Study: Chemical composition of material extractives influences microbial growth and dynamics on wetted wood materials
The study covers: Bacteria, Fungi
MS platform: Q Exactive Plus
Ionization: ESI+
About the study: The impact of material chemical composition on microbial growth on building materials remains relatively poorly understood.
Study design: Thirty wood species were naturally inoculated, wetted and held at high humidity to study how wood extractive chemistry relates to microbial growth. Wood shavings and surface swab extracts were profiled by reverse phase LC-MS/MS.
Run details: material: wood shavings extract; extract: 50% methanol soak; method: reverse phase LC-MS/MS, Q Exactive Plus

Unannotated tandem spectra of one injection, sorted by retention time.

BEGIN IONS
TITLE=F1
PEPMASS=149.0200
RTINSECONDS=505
59.0493 20
73.0647 36
74.9184 2
105.0332 2
106.8859 2
109.0641 3
116.0132 2
121.0280 16
122.9880 2
127.0622 3
129.8893 4
132.0033 2
132.0716 2
135.8334 3
138.9592 4
138.9696 3
143.8616 13
149.0230 100
END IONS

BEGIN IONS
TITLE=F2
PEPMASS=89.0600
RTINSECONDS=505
61.0284 49
70.0651 64
72.0443 100
84.9486 26
END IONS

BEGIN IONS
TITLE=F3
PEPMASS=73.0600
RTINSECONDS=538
55.0545 100
61.2822 75
65.2088 72
END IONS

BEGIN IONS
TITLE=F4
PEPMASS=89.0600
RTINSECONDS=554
61.0284 23
70.0651 66
72.0443 100
72.0806 58
89.0595 23
END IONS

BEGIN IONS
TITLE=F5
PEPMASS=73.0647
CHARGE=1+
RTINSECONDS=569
56.0494 15
67.4536 14
73.0645 100
END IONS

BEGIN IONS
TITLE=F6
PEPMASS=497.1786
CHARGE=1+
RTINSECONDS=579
137.0593 100
149.0594 24
151.0388 18
161.0602 9
165.0549 7
167.0701 15
176.0832 33
177.0544 54
177.0897 18
181.0496 18
186.2210 7
197.0440 17
197.0814 9
246.0894 21
283.0961 17
311.0920 29
332.1229 8
413.1216 6
END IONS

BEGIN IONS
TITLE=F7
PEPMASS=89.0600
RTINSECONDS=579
61.0284 16
70.0652 88
72.0444 100
72.0807 23
89.0598 20
END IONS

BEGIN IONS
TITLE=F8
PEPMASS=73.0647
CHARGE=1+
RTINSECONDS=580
68.6618 11
73.0647 100
END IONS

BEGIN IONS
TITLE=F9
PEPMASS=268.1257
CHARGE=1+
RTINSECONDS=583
98.9841 15
147.0805 7
151.0752 100
152.0833 93
153.0538 7
153.0859 7
163.0749 21
165.0551 6
166.0621 75
167.0682 8
169.0496 7
170.0570 36
177.0913 19
178.0983 33
179.1058 32
192.0786 14
210.0880 30
221.0801 15
END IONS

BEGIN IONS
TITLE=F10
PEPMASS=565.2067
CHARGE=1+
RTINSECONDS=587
104.1071 10
131.0493 13
133.0284 20
137.0593 62
149.0593 9
151.0751 12
153.0544 19
161.0592 10
167.0703 100
173.0591 10
175.0756 14
181.0494 20
184.0734 64
191.0701 25
223.0769 9
310.1177 13
338.3447 11
441.5165 12
END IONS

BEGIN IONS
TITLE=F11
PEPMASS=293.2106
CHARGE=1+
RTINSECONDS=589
115.0388 24
129.0180 21
157.0494 100
END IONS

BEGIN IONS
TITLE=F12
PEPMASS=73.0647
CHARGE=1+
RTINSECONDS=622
50.3602 20
73.0646 100
END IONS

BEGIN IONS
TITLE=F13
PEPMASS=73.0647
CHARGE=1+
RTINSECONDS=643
72.0802 20
73.0646 100
END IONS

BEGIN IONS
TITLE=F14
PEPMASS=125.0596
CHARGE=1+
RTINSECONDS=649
107.0858 57
111.0204 100
125.0600 73
END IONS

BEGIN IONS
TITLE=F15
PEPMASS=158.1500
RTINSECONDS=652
75.0258 7
95.0849 1
102.0912 29
116.1067 1
117.9598 10
131.0832 1
158.1537 100
END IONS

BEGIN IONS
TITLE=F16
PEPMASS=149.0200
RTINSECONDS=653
59.0493 23
73.0647 43
93.0334 2
105.0333 9
105.9536 3
106.9567 2
121.0282 15
131.0489 4
149.0231 100
END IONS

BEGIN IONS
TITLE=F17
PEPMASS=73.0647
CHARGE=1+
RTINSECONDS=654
55.0800 13
73.0646 100
END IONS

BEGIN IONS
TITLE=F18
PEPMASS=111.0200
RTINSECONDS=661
55.0543 43
69.0698 70
72.9371 78
77.9987 73
78.9989 65
79.9967 51
81.0690 37
87.0042 53
88.0041 100
89.0016 59
93.0694 43
101.8849 43
END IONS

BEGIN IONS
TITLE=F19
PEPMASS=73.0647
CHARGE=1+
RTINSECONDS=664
52.8232 12
73.0645 100
END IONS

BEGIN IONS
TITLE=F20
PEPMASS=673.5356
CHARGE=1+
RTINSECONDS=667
75.0260 100
93.0366 5
117.0729 35
286.2190 19
304.2288 9
328.2665 11
END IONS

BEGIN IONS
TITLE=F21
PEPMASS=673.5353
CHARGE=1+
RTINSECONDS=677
75.0260 100
93.0365 6
117.0729 35
286.2186 21
304.2292 11
328.2652 8
END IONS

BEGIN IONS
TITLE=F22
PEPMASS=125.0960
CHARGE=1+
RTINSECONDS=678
111.0204 100
125.0967 68
END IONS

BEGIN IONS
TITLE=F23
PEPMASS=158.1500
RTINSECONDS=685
75.0259 13
102.0911 29
117.9592 4
158.1536 100
END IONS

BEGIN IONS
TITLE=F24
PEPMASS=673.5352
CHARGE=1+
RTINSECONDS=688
75.0260 100
93.0367 5
117.0729 35
286.2195 22
304.2299 9
328.2656 8
END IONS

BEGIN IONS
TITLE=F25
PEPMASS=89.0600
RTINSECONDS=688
70.0649 97
72.0442 100
72.0807 18
END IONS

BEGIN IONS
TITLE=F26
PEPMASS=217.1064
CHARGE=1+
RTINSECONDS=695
55.0542 4
83.0488 10
111.0438 29
128.9410 4
155.0699 78
173.0804 72
199.0967 5
208.8436 4
217.1049 100
END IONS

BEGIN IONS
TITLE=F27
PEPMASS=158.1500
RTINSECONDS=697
57.0700 1
75.0259 16
102.0912 26
117.9598 2
158.1537 100
END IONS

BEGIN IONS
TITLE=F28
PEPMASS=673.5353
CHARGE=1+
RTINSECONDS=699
75.0260 100
93.0364 7
117.0728 29
286.2195 21
304.2305 9
328.2660 10
END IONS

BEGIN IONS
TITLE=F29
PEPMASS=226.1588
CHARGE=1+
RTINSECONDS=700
71.0848 2
98.9609 4
99.9688 12
114.9565 17
115.9637 14
117.9792 8
127.9749 2
134.9106 2
139.9874 4
140.0465 4
140.9957 2
143.9588 15
155.0699 9
181.0491 13
181.8226 2
186.2215 31
209.0818 3
226.1586 100
END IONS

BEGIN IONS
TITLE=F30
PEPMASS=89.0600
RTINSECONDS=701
63.0548 67
70.0648 100
72.0443 96
END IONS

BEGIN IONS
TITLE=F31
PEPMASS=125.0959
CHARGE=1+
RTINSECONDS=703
79.0539 100
120.8417 91
END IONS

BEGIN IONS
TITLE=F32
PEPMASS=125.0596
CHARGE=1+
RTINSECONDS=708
57.0751 79
110.8659 100
END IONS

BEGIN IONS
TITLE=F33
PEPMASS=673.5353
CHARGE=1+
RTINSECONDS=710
75.0261 100
93.0366 6
117.0729 30
286.2195 21
304.2297 8
328.2665 9
END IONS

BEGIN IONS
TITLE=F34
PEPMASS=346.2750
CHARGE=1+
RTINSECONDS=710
75.0260 100
93.0366 6
117.0729 16
242.2295 5
286.2192 65
287.2220 6
304.2298 20
END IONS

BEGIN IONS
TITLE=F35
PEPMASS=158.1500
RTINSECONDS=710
57.0699 2
75.0259 17
77.9458 1
95.0848 1
102.0912 28
117.9590 1
155.2051 1
158.1537 100
END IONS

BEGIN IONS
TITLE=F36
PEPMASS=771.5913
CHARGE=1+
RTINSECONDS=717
149.0448 50
167.0551 6
286.2193 5
328.2658 16
360.2369 100
361.2397 16
END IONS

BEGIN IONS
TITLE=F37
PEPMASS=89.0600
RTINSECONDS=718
52.9207 35
70.0651 100
72.0443 78
72.0805 40
END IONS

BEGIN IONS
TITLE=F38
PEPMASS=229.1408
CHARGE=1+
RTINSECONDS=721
71.0112 6
132.0527 5
164.9574 6
187.2254 26
188.2284 8
196.0247 5
217.1075 6
226.8724 6
229.1406 100
END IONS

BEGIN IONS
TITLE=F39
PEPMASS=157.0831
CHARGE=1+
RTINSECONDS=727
57.0699 5
72.8917 4
75.0259 7
76.0486 3
102.0911 52
130.8387 4
132.0210 4
157.0835 100
END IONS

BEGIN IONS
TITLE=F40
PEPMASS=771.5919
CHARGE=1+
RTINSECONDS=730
149.0449 46
286.2190 7
328.2652 13
360.2375 100
361.2417 9
END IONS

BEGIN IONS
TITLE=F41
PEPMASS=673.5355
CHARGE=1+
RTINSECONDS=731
75.0260 100
93.0366 6
117.0728 34
286.2193 21
304.2305 9
328.2662 8
END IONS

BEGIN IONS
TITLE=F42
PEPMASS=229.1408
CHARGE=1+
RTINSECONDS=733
54.0484 5
98.0032 5
187.2253 13
214.1728 6
229.1407 100
END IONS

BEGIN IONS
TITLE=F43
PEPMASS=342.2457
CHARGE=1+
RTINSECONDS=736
75.0261 100
81.9561 5
117.0731 10
163.0750 7
256.2088 7
291.7473 6
301.1407 68
END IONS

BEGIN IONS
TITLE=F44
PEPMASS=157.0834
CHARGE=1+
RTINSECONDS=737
57.0698 4
75.0256 4
77.9309 3
99.9862 3
102.0912 45
128.1232 3
129.0272 4
157.0832 100
END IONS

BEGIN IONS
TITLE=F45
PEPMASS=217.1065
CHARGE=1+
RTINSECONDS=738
60.9928 4
83.0491 8
101.0597 5
111.0440 33
155.0700 57
173.0806 58
217.1052 100
END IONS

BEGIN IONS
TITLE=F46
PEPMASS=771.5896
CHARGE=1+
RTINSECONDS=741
75.0259 4
149.0447 46
167.0555 8
328.2682 15
360.2376 100
360.2812 5
361.2402 15
END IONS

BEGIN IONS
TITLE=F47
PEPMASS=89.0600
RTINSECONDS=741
70.0651 30
72.0443 100
72.0807 32
END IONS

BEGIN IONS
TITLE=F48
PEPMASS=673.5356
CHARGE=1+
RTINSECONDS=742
75.0259 100
93.0363 6
117.0727 29
286.2190 19
304.2300 9
328.2649 8
END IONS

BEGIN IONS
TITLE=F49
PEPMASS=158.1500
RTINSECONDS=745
95.0852 2
102.0912 29
117.9590 2
158.1538 100
END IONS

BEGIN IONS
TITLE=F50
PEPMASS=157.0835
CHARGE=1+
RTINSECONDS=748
54.0290 3
57.0702 3
63.0715 3
93.9994 3
102.0911 36
114.0272 3
157.0834 100
END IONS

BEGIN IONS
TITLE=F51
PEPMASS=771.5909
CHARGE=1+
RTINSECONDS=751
75.0260 8
149.0446 40
286.2198 8
328.2665 10
360.2374 100
361.2390 14
END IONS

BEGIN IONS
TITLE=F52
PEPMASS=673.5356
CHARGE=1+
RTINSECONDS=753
75.0260 100
93.0365 7
117.0728 39
286.2195 19
304.2291 11
328.2662 9
END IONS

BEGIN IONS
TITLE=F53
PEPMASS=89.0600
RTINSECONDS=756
70.0651 100
72.0442 48
72.0807 42
END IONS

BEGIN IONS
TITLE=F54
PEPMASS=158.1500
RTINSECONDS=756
102.0911 30
113.9391 2
115.8574 1
158.1536 100
END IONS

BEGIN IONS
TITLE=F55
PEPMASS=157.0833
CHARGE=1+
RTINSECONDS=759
50.3045 3
73.1093 3
102.0912 39
105.3314 4
113.9813 4
116.5549 5
157.0832 100
END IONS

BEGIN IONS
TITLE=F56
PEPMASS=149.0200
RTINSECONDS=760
58.9972 3
59.0493 38
73.0647 48
105.0334 7
106.9568 4
121.0278 8
149.0231 100
END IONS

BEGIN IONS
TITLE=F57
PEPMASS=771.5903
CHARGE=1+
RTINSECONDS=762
149.0445 39
286.2191 7
328.2665 15
360.2371 100
361.2401 11
END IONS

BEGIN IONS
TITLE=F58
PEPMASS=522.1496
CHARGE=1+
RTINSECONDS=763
73.0466 21
78.0471 5
86.9518 5
149.0446 71
221.0845 9
227.1636 6
266.1866 6
281.0507 100
282.0523 9
299.0603 65
344.9731 8
355.8798 5
END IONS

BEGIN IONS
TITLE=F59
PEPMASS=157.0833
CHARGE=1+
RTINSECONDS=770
90.8864 4
102.0911 38
112.0749 4
157.0832 100
END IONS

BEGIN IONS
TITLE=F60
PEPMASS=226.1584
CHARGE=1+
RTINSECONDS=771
57.0699 13
186.2214 100
187.2250 22
END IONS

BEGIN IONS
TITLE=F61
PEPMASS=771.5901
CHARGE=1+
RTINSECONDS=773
75.0261 6
149.0447 47
167.0558 4
286.2180 8
328.2661 12
360.2373 100
361.2391 17
END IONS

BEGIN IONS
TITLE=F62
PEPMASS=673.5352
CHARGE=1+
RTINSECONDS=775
75.0259 100
93.0365 7
117.0728 32
286.2188 20
304.2294 9
328.2655 10
END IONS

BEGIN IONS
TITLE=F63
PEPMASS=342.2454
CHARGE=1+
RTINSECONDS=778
75.0260 100
93.0365 6
117.0735 10
226.1807 7
282.1912 6
301.1412 40
END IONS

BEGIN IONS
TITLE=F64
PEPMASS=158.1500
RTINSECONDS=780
75.0259 2
102.0912 24
117.9596 2
145.9291 1
158.1536 100
END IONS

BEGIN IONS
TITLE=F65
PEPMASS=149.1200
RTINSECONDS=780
59.0493 49
61.0268 6
73.0647 100
84.9821 6
121.0282 33
END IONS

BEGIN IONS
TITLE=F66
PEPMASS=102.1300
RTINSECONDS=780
58.0652 4
59.0603 12
60.0314 2
74.0963 12
102.1276 100
END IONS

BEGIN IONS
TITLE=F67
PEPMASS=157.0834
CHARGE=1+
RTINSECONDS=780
61.9625 3
102.0912 16
133.9047 4
154.1140 4
157.0834 100
END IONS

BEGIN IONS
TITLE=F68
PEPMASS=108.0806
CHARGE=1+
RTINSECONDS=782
51.6279 2
65.5945 2
82.9014 2
93.0572 20
108.0805 100
END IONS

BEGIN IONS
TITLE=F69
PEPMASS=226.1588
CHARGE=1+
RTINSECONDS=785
57.0700 7
68.0022 5
68.9751 5
90.9768 7
99.9689 13
114.9561 12
115.9639 9
143.9586 33
186.2216 100
226.1586 52
END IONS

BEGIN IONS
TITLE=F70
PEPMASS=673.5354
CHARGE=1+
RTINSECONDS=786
75.0260 100
93.0367 6
117.0729 34
286.2192 21
304.2297 12
328.2655 9
END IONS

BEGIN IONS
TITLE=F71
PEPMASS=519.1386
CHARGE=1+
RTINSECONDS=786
73.0467 28
149.0446 64
167.0556 4
221.0848 14
281.0505 100
282.0525 9
299.0614 43
300.0624 9
326.9655 9
341.0175 4
344.9757 17
END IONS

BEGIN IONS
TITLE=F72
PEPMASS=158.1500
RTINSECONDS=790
60.0131 2
62.0436 2
102.0912 27
158.1538 100
END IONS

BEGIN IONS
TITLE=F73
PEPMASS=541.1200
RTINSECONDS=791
149.0448 40
150.0446 17
151.0411 32
281.0508 17
282.0516 27
283.0487 78
284.0493 45
285.0468 42
299.0628 10
300.0616 14
301.0593 47
302.0596 23
303.0572 24
346.9726 15
347.9734 12
348.9709 19
419.0333 20
541.1206 100
END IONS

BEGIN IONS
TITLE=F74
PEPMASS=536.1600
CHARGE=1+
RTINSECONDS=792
73.0468 23
149.0448 62
167.0553 5
221.0842 16
223.0634 9
225.0427 4
281.0507 100
282.0514 10
299.0613 47
300.0618 4
326.9652 9
341.0170 7
344.9755 12
END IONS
